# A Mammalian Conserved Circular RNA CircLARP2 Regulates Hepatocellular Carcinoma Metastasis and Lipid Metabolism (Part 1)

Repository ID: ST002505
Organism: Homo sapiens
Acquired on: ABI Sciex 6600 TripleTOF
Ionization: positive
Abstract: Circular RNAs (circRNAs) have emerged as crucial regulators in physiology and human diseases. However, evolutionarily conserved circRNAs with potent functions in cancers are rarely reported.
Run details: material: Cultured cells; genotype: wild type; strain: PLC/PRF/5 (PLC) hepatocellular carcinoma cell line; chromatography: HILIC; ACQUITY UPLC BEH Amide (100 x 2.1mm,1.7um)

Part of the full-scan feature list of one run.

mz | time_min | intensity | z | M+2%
603.290 | 3.28 | 2.7e3 | - | -
929.509 | 3.28 | 2.4e3 | - | -
810.522 | 3.28 | 2.3e3 | - | -
313.271 | 3.29 | 3.5e3 | 1 | -
598.413 | 3.29 | 3.2e3 | - | -
881.506 | 3.29 | 3.0e3 | - | -
906.603 | 3.29 | 2.5e3 | 1 | 25
118.122 | 3.31 | 7.4e3 | - | -
617.548 | 3.31 | 6.9e3 | 1 | 16
597.483 | 3.31 | 6.8e3 | 1 | -
788.541 | 3.31 | 5.4e3 | - | -
440.199 | 3.31 | 4.4e3 | 1 | -
465.341 | 3.31 | 4.2e3 | - | -
291.099 | 3.31 | 3.2e3 | - | -
760.511 | 3.31 | 3.1e3 | 1 | -
99.090 | 3.31 | 2.7e3 | - | -
883.524 | 3.31 | 2.4e3 | - | -
440.203 | 3.32 | 4.4e3 | - | -
587.500 | 3.32 | 3.6e3 | - | -
589.515 | 3.33 | 1.3e4 | 1 | -
107.047 | 3.33 | 1.2e4 | - | -
174.075 | 3.33 | 5.5e3 | - | -
573.482 | 3.33 | 5.4e3 | 1 | -
901.517 | 3.33 | 3.1e3 | 1 | -
734.491 | 3.34 | 3.8e3 | 1 | -
591.531 | 3.34 | 3.5e3 | 1 | -
789.548 | 3.34 | 2.5e3 | 1 | -
400.278 | 3.35 | 9.4e3 | 1 | -
762.524 | 3.35 | 5.5e3 | 1 | 13
174.078 | 3.35 | 4.5e3 | - | -
563.503 | 3.35 | 3.4e3 | 1 | -
133.060 | 3.35 | 2.8e3 | - | -
120.081 | 3.36 | 1.6e4 | - | -
189.086 | 3.36 | 1.0e4 | - | -
166.086 | 3.36 | 7.6e3 | 1 | -
208.095 | 3.36 | 5.6e3 | 1 | -
162.091 | 3.36 | 4.5e3 | - | -
509.372 | 3.36 | 4.3e3 | 1 | -
547.470 | 3.36 | 3.8e3 | 1 | -
158.117 | 3.38 | 2.0e4 | 1 | -
